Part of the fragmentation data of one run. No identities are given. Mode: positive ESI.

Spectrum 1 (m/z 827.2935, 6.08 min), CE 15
above 25% of base peak: m/z 63.9902 / 136.0902 / 381.8360 / 386.1718 / 445.2110 / 487.5230 / 557.2654 / 600.2966 / 603.9807 / 639.8459 / 645.8937 / 646.4844 / 690.5130 / 692.8638 / 701.3490 / 750.0892 / 763.2794 / 769.4793 / 770.3533 / 780.2550 / 798.4156 / 811.2848

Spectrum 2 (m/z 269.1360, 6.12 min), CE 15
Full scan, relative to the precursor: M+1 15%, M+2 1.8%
above 25% of base peak: m/z 118.0661 / 134.9500 / 144.9237 / 147.0578 / 147.9391 / 158.8913 / 166.9473 / 169.9629 / 179.8212 / 180.0913 / 185.7743 / 186.9391 / 191.2170 / 205.9044 / 206.7770 / 230.1655 / 232.9789 / 233.1939 / 239.0551 / 258.1702 / 259.7106 / 264.2052

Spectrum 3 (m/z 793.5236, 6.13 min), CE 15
above 25% of base peak: m/z 97.0420 / 110.0714 / 195.0798 / 644.0016 / 684.2789 / 693.5433 / 694.7350 / 699.6766 / 706.6231 / 732.5453 / 742.5468 / 765.5374 / 776.2449 / 778.3394 / 785.1213 / 787.9402 / 787.9542 / 788.8655 / 789.0873 / 791.5349 / 791.8433 / 793.5211

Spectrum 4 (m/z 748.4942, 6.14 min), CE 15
above 25% of base peak: m/z 84.0428 / 86.0953 / 110.0721 / 120.0794 / 137.0826 / 251.2864 / 312.1707 / 375.6504 / 377.9914 / 428.2197 / 474.7824 / 534.3820 / 601.2859 / 607.7981 / 612.3407 / 652.3142 / 686.3317 / 706.8793 / 710.7866 / 720.7634 / 722.1229 / 746.9889

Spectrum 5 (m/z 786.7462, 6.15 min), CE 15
above 25% of base peak: m/z 184.0740 / 683.0408 / 779.8159
5-25%: m/z 116.0721 / 151.0685 / 237.1345 / 272.1425 / 278.7363 / 337.2042 / 423.2978 / 484.2863 / 590.8374 / 613.9664 / 678.3270 / 680.3521 / 701.0339 / 702.8618 / 713.8401 / 754.4174 / 762.1979 / 771.1073 / 784.6571

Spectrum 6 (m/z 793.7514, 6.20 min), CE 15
above 25% of base peak: m/z 87.0560 / 89.0571 / 120.0794 / 136.0735 / 175.7826 / 184.0726 / 279.1035 / 388.7908 / 629.9305 / 634.8391 / 687.8731 / 689.3363 / 693.5032 / 720.7886 / 737.9521 / 760.0543 / 762.1502 / 787.6136 / 790.6694 / 792.0796 / 792.1989
5-25%: m/z 225.8983

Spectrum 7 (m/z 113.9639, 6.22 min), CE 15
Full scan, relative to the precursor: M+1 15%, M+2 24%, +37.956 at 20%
above 25% of base peak: m/z 101.4387

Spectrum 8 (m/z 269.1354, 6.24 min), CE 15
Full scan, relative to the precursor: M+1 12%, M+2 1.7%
above 25% of base peak: m/z 52.9240 / 68.0796 / 69.0350 / 70.8972 / 70.9510 / 71.0124 / 72.0341 / 72.0544 / 73.8822 / 99.0450 / 112.8572 / 118.0157 / 118.9471 / 128.8602 / 137.8407 / 177.8618 / 205.0975 / 269.1376
5-25%: m/z 69.0405 / 90.0481 / 114.9681 / 263.7654

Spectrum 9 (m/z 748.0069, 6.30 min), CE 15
above 25% of base peak: m/z 70.0657 / 84.0454 / 101.0716 / 132.0838 / 201.1248 / 231.1215 / 312.1198 / 440.1745 / 510.7640 / 518.9713 / 575.7953 / 583.9580 / 585.7886 / 604.3114 / 672.8369 / 675.1569 / 681.8456 / 685.3590 / 687.8513 / 716.0663 / 740.4901 / 745.0457

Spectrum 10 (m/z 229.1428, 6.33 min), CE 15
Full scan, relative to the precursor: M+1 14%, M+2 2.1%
above 25% of base peak: m/z 59.0674 / 60.9862 / 63.9987 / 70.0115 / 70.9436 / 74.0167 / 91.0368 / 97.0735 / 170.0835
5-25%: m/z 62.0262 / 62.0596 / 68.9826 / 69.9058 / 70.0634 / 70.9481 / 70.9917 / 73.0131 / 76.0740 / 85.0565 / 91.9764 / 106.0933 / 124.0893

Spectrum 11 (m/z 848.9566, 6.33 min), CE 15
above 25% of base peak: m/z 64.9631 / 84.0444 / 110.0705 / 120.0814 / 129.1064 / 155.0456 / 715.6321 / 720.7825 / 765.4664 / 790.3083 / 795.6638 / 796.8607 / 797.1036 / 801.2665 / 804.1581 / 808.0873 / 817.2288 / 821.6817 / 828.7574 / 830.1234 / 840.5929 / 846.3535

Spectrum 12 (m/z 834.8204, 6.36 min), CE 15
above 25% of base peak: m/z 86.0969 / 184.0715 / 271.3411 / 792.2839 / 834.8273
5-25%: m/z 76.0430 / 103.0569 / 187.0817 / 217.1292 / 583.6427 / 591.2800 / 626.2798 / 687.4739 / 713.8794 / 721.1570 / 721.9797 / 727.3278 / 734.3629 / 777.6002 / 788.2947 / 791.2203 / 798.6360

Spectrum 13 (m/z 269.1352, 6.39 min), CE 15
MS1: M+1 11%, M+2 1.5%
above 25% of base peak: m/z 64.9340 / 73.0154 / 73.9749 / 75.9135 / 78.0104 / 85.1191 / 92.1190 / 96.0680 / 106.9493 / 112.0067 / 116.1038 / 131.8386 / 155.1317 / 161.1992 / 162.1905 / 225.7908
5-25%: m/z 50.0283 / 73.9224 / 74.9818 / 75.0024 / 77.0557 / 126.1589

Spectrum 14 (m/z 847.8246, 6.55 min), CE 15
above 25% of base peak: m/z 84.0446 / 136.0763 / 284.1061 / 356.1559 / 429.2091 / 586.3257 / 609.3024 / 628.9861 / 748.5458 / 764.6449 / 776.6642 / 781.0640 / 789.2599 / 790.0701 / 796.5610 / 809.6076 / 811.0295 / 814.8362 / 834.1295 / 845.1111 / 845.3114 / 845.6918

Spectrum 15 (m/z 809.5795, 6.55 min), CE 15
above 25% of base peak: m/z 184.0736
5-25%: m/z 86.0959 / 124.9993 / 185.0781 / 625.5186 / 626.5225 / 665.3379 / 749.5120 / 809.5808
below 5%: m/z 120.0805 / 441.2359 / 486.2057 / 604.5234 / 635.0714 / 641.3983 / 669.9935 / 710.9944 / 725.1073 / 738.6350 / 750.5160 / 777.2093 / 807.5757

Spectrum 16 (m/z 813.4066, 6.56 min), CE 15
above 25% of base peak: m/z 184.0735
5-25%: m/z 86.0965 / 114.0904 / 120.0826 / 137.0796 / 185.0774 / 559.0266 / 644.1199 / 720.0875 / 731.4656 / 758.3630 / 766.9992 / 774.0172 / 779.7939 / 809.3673
below 5%: m/z 84.0813 / 221.1255 / 316.1605 / 526.2652 / 668.8240 / 776.6709 / 789.4952

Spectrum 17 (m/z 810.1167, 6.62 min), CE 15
above 25% of base peak: m/z 184.0738
5-25%: m/z 86.0966 / 139.8494 / 758.6791 / 808.5826
below 5%: m/z 110.0721 / 125.0010 / 185.0728 / 185.0786 / 186.0772 / 310.1444 / 404.2745 / 577.3032 / 611.3381 / 659.5752 / 713.4998 / 732.1097 / 743.0800 / 743.6934 / 750.5121 / 791.5219

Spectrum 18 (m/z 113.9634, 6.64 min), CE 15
above 25% of base peak: m/z 57.1680 / 100.2782

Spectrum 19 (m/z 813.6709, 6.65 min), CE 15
above 25% of base peak: m/z 184.0735
5-25%: m/z 86.0959 / 167.0842 / 185.0731 / 466.0878 / 575.3928 / 673.8568 / 726.1292 / 780.6080 / 802.8883 / 813.6759
below 5%: m/z 81.0711 / 82.0659 / 84.0825 / 251.1488 / 356.9600 / 377.1927 / 664.4039 / 680.9841 / 761.7529 / 773.0093 / 801.7791

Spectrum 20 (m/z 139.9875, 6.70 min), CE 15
above 25% of base peak: m/z 126.5702

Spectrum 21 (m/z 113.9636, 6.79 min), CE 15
above 25% of base peak: m/z 91.0552

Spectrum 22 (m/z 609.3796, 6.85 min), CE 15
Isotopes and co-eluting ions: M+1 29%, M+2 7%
above 25% of base peak: m/z 609.3790
5-25%: m/z 100.0591
below 5%: m/z 305.9648 / 351.8478 / 355.0750 / 365.1353 / 393.3384 / 400.7254 / 438.1187 / 446.6557 / 459.2613 / 463.3709 / 465.3723 / 478.3866 / 489.7145 / 492.5097 / 511.7111 / 529.0803 / 536.1872 / 543.6848 / 568.1385 / 573.6296

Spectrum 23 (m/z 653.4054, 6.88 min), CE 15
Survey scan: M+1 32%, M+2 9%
above 25% of base peak: m/z 653.4066
below 5%: m/z 276.1693 / 281.0457 / 298.2834 / 320.8487 / 377.2097 / 382.3761 / 396.0628 / 397.1505 / 406.1059 / 445.4076 / 486.1524 / 493.6912 / 500.3111 / 502.2533 / 518.8597 / 534.2709 / 540.9794 / 561.1550 / 591.1966 / 593.8170 / 602.6606

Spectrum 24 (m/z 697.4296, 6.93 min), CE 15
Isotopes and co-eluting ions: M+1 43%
above 25% of base peak: m/z 697.4307
below 5%: m/z 105.0367 / 118.9723 / 156.0423 / 167.0896 / 209.1013 / 409.7118 / 480.3087 / 482.7826 / 495.9333 / 523.2901 / 525.6472 / 525.7379 / 557.6052 / 563.7958 / 576.6865 / 577.2870 / 587.6863 / 592.1689 / 638.6147 / 662.8869 / 695.1038

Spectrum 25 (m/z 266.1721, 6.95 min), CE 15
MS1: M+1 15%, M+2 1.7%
above 25% of base peak: m/z 59.9028 / 60.9759 / 62.9383 / 74.0517 / 79.0775 / 85.8671 / 104.0485 / 115.9897 / 126.0691 / 156.8903 / 156.9297 / 158.8969 / 206.1138 / 238.3031
5-25%: m/z 58.0243 / 79.0318 / 152.0631 / 177.0539 / 190.8589 / 193.1491 / 250.2293 / 260.7821

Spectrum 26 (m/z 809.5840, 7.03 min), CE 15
above 25% of base peak: m/z 152.9501 / 184.0726
5-25%: m/z 86.0965 / 124.9992 / 185.0746 / 749.5068 / 809.5904
below 5%: m/z 129.1113 / 394.1800 / 444.2249 / 549.3948 / 625.5137 / 626.5737 / 627.5204 / 646.2098 / 676.0719 / 677.1479 / 746.3191 / 750.3826 / 798.3810

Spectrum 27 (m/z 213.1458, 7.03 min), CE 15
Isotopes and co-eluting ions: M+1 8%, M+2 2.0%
above 25% of base peak: m/z 104.0595 / 187.1537
5-25%: m/z 83.9285 / 96.9609 / 104.0417 / 113.9604 / 115.0571 / 149.0442 / 158.1070 / 173.1177 / 210.1452 / 211.0928

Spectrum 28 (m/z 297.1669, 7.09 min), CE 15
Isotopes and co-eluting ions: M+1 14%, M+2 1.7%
above 25% of base peak: m/z 297.1655
5-25%: m/z 52.0440 / 57.9724 / 62.0057 / 70.0210 / 91.1246 / 101.9595 / 110.9912 / 115.0173 / 118.0110 / 168.2086 / 209.0505
below 5%: m/z 62.9980 / 68.9824 / 90.8721 / 107.0883 / 144.9505 / 170.0785 / 178.0686 / 235.1213 / 241.2182 / 273.8088

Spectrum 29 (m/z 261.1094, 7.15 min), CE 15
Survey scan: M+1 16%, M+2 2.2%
above 25% of base peak: m/z 256.2053
5-25%: m/z 56.9328 / 57.0653 / 66.0269 / 67.0717 / 68.9842 / 69.9563 / 71.0621 / 78.0149 / 97.8783 / 98.0560 / 111.1504 / 111.8965 / 113.0317 / 132.9027 / 141.8613 / 173.8873 / 187.8000 / 198.0111 / 227.9415 / 235.7919 / 245.0141

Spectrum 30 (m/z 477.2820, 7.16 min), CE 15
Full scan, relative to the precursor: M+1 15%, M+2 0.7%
above 25% of base peak: m/z 477.2854
5-25%: m/z 126.0207 / 157.1010 / 159.1155
below 5%: m/z 95.0841 / 133.1042 / 169.1030 / 173.1362 / 179.0838 / 185.0931 / 185.1303 / 227.1378 / 289.0749 / 295.2429 / 319.2426 / 337.2519 / 419.2605 / 425.0935 / 429.0182 / 455.9377 / 462.2603 / 462.2725

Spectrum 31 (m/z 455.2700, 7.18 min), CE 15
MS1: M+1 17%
above 25% of base peak: m/z 455.2706
5-25%: m/z 124.9976 / 131.1073 / 174.0159 / 190.8288 / 217.1895 / 223.0815 / 249.1698 / 259.1650 / 262.1643 / 297.1103 / 309.1316 / 315.2093 / 319.0864 / 348.0767 / 375.2077 / 388.9949 / 408.7681 / 409.2106 / 410.8743 / 438.4810 / 442.9047

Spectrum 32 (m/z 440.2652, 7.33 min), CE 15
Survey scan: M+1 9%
above 25% of base peak: m/z 440.2652
below 5%: m/z 116.9451 / 125.0018 / 154.9993 / 172.0931 / 175.1109 / 178.9253 / 181.1179 / 228.0398 / 251.8811 / 255.1557 / 260.2169 / 269.1329 / 287.1311 / 295.1937 / 296.7277 / 321.2029 / 324.7675 / 349.2085 / 382.7717 / 416.7797 / 420.7241

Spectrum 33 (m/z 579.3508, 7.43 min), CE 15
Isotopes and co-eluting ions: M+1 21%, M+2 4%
above 25% of base peak: m/z 579.3510
below 5%: m/z 69.9961 / 76.0640 / 76.9855 / 162.1574 / 244.7626 / 246.2035 / 370.3523 / 376.8413 / 385.0968 / 394.3698 / 412.6508 / 421.8244 / 422.7431 / 428.5073 / 499.4264 / 517.1535 / 535.5815 / 556.3192 / 556.9926 / 559.8812 / 571.6959

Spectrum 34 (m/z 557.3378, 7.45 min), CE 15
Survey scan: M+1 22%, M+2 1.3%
above 25% of base peak: m/z 557.3386
below 5%: m/z 89.0627 / 120.0545 / 224.9905 / 228.1269 / 232.1044 / 265.0029 / 288.0601 / 348.1393 / 422.1025 / 443.5113 / 480.2436 / 482.8358 / 487.1507 / 492.3044 / 494.3005 / 494.8555 / 511.3012 / 511.7903 / 518.2238 / 528.3765 / 552.3371

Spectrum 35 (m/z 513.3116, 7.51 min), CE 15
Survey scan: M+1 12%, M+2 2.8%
above 25% of base peak: m/z 513.3115
below 5%: m/z 149.9730 / 175.0735 / 184.0729 / 192.7879 / 209.1367 / 218.1233 / 268.0464 / 280.3282 / 309.1852 / 319.2405 / 414.3193 / 416.4738 / 429.1659 / 434.2438 / 448.9960 / 466.9848 / 474.7565 / 477.0172 / 481.2480 / 490.3008 / 503.3107

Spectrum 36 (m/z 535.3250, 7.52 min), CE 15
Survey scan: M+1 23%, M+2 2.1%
above 25% of base peak: m/z 535.3259
below 5%: m/z 93.0698 / 148.0032 / 149.9998 / 184.0727 / 252.2278 / 320.1699 / 347.8161 / 377.2503 / 394.9113 / 395.2550 / 405.7845 / 413.2574 / 413.2743 / 430.3187 / 438.7519 / 476.1308 / 484.2553 / 502.2580 / 503.2534 / 511.6910 / 523.0667

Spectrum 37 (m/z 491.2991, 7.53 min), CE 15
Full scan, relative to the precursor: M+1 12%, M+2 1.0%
above 25% of base peak: m/z 491.2997
below 5%: m/z 129.0009 / 213.1025 / 218.7901 / 257.1355 / 278.8188 / 289.0267 / 311.1534 / 326.8668 / 328.7496 / 339.9886 / 352.1677 / 367.7365 / 375.2578 / 416.3068 / 421.2408 / 423.9515 / 424.0506 / 446.2683 / 474.7752 / 477.8995 / 481.4659

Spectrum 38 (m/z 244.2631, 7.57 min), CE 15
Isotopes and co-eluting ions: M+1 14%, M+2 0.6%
above 25% of base peak: m/z 66.0458 / 74.0908 / 82.9519 / 114.1376 / 150.1669 / 165.0691 / 212.8469 / 226.2587 / 244.2597
5-25%: m/z 56.0862 / 65.0735 / 93.9148 / 105.8630 / 110.8645 / 117.8780 / 124.9720 / 131.1172 / 136.8628 / 178.1840 / 200.0900 / 206.8484 / 210.7549

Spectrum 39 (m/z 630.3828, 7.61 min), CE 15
above 25% of base peak: m/z 630.3829
below 5%: m/z 83.9900 / 184.8919 / 251.1190 / 382.7633 / 461.8600 / 470.6503 / 499.7669 / 524.1384 / 566.5707 / 566.5795 / 593.1397 / 596.6260 / 602.4767 / 608.7042 / 616.9802 / 618.2791 / 627.3433

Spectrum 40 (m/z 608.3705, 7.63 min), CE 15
above 25% of base peak: m/z 608.3699
below 5%: m/z 52.9307 / 73.9617 / 76.0844 / 77.0807 / 77.9816 / 98.1032 / 157.1809 / 207.9398 / 298.2021 / 313.3600 / 401.8087 / 402.7432 / 438.1955 / 477.0299 / 486.8334 / 511.5331 / 529.1711 / 542.3251 / 561.2179 / 569.6688 / 570.6483

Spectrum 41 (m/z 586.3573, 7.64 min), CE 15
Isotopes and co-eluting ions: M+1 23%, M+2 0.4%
above 25% of base peak: m/z 586.3580
below 5%: m/z 133.0891 / 177.1094 / 184.0725 / 303.9875 / 329.7105 / 339.8909 / 357.2989 / 369.0152 / 440.4905 / 446.2655 / 460.1116 / 490.7765 / 498.6611 / 518.7968 / 520.3143 / 528.8119 / 548.0387 / 550.6769 / 552.2877 / 565.0027 / 572.5890

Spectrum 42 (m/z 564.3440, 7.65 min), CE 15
above 25% of base peak: m/z 564.3453
below 5%: m/z 184.0697 / 184.0755 / 210.8061 / 275.1341 / 286.2478 / 341.6996 / 346.1163 / 425.1700 / 433.2836 / 457.2157 / 489.4385 / 498.8105 / 503.2126 / 511.2858 / 520.9675 / 521.5248 / 535.3916 / 540.1091 / 541.3099 / 550.0718 / 555.6570

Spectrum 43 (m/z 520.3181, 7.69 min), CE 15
above 25% of base peak: m/z 520.3175
5-25%: m/z 322.2513
below 5%: m/z 75.8857 / 158.8580 / 161.2073 / 175.0879 / 198.9393 / 233.8252 / 238.1455 / 246.0722 / 265.0107 / 295.2320 / 309.7087 / 336.8500 / 382.1835 / 418.4592 / 426.7529 / 448.3635 / 470.7594 / 475.9311 / 496.6749 / 506.5431

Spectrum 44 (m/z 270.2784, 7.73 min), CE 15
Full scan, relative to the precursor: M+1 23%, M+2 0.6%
above 25% of base peak: m/z 107.0616 / 108.0033 / 109.9826 / 140.8668 / 141.8721 / 150.0127 / 155.0836 / 168.9215 / 174.9858 / 182.0822 / 188.9433 / 189.9611 / 191.1035 / 198.0944 / 199.0888 / 199.1146 / 207.9525 / 214.0868 / 228.9008 / 242.2524 / 254.0988 / 268.1702

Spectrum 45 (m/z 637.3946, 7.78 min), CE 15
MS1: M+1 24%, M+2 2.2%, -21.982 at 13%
above 25% of base peak: m/z 637.3977
below 5%: m/z 237.7830 / 480.5033 / 540.8753 / 572.3329 / 613.0023 / 621.3826

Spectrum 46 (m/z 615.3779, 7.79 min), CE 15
above 25% of base peak: m/z 615.3784
5-25%: m/z 138.8972
below 5%: m/z 89.0587 / 125.0672 / 129.0468 / 392.2039 / 459.3372 / 498.1421 / 551.1942 / 552.2930 / 557.1561 / 557.1689 / 558.1642 / 558.1742 / 559.1611 / 561.4080 / 571.3409 / 589.1559 / 594.8641 / 599.3699 / 605.3420

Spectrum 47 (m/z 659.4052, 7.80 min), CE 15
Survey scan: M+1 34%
above 25% of base peak: m/z 659.4041
below 5%: m/z 284.8138 / 359.8455 / 419.3050 / 419.3138 / 428.2423 / 460.1292 / 492.5582 / 523.7292 / 538.7153 / 547.6595 / 549.2673 / 563.3407 / 569.8470 / 580.3293 / 593.3571 / 623.4841 / 625.0524 / 625.3292 / 641.8244 / 644.0524 / 656.0411

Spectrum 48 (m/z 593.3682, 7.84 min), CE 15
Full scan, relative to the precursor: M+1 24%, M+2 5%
above 25% of base peak: m/z 593.3671
below 5%: m/z 89.0602 / 206.0940 / 348.1227 / 375.2006 / 406.7823 / 407.0617 / 410.8008 / 443.7973 / 471.0006 / 490.0247 / 491.7635 / 505.6676 / 510.9742 / 514.2632 / 519.2333 / 543.3209 / 569.3393 / 572.2981 / 581.5670 / 584.3879 / 586.6005

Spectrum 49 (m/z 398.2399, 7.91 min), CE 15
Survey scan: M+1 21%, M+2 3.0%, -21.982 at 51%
above 25% of base peak: m/z 398.2405
below 5%: m/z 53.9126 / 73.9276 / 89.9011 / 184.0703 / 184.0754 / 284.1191 / 321.2079 / 333.3264 / 370.7980 / 381.1890 / 385.0345

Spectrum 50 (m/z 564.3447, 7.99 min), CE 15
above 25% of base peak: m/z 564.3444
below 5%: m/z 107.0875 / 231.0255 / 461.2711 / 481.7163 / 497.4597 / 515.5394 / 542.3060 / 544.9986 / 551.1596 / 552.6132 / 556.6107 / 558.9989

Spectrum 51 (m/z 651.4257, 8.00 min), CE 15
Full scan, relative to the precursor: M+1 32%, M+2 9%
above 25% of base peak: m/z 651.4257
below 5%: m/z 608.6906

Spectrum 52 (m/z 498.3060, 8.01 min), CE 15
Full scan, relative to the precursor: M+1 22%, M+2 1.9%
above 25% of base peak: m/z 498.3064
below 5%: m/z 132.0579

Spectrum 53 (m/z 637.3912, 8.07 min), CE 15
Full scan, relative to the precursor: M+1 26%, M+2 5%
above 25% of base peak: m/z 637.3914
below 5%: m/z 637.3532 / 637.4348 / 637.7194

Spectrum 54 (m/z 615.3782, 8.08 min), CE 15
above 25% of base peak: m/z 615.3777

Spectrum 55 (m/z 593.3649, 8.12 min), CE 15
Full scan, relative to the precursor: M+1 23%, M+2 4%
above 25% of base peak: m/z 593.3653
below 5%: m/z 593.6855 / 593.6982

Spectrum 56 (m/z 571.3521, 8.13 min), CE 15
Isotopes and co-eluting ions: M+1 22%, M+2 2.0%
above 25% of base peak: m/z 571.3520
below 5%: m/z 570.3392

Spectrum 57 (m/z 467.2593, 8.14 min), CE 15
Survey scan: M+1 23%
above 25% of base peak: m/z 184.0725 / 467.2589
5-25%: m/z 86.0962 / 125.0004
below 5%: m/z 185.0768 / 416.2583 / 456.1054

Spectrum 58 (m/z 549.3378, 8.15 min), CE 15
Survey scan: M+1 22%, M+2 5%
above 25% of base peak: m/z 549.3396
below 5%: m/z 549.6670

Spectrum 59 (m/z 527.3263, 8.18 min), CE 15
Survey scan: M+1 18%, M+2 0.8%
above 25% of base peak: m/z 527.3262
below 5%: m/z 527.3635

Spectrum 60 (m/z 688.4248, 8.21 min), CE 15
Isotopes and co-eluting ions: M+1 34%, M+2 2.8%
above 25% of base peak: m/z 688.4255
below 5%: m/z 687.9045

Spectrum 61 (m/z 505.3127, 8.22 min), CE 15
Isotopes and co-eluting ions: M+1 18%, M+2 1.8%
above 25% of base peak: m/z 505.3141
below 5%: m/z 505.6421

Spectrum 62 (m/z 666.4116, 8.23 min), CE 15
above 25% of base peak: m/z 665.4413 / 666.4128
5-25%: m/z 666.4461
below 5%: m/z 665.4008 / 665.9030 / 666.7335

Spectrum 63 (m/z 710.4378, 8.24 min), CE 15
above 25% of base peak: m/z 709.4673 / 710.4378 / 710.4706
below 5%: m/z 709.4252 / 709.9288 / 710.0956 / 710.6712 / 710.6999 / 710.7498 / 710.7660 / 710.7866

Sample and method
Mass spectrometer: Waters SYNAPT G2-S
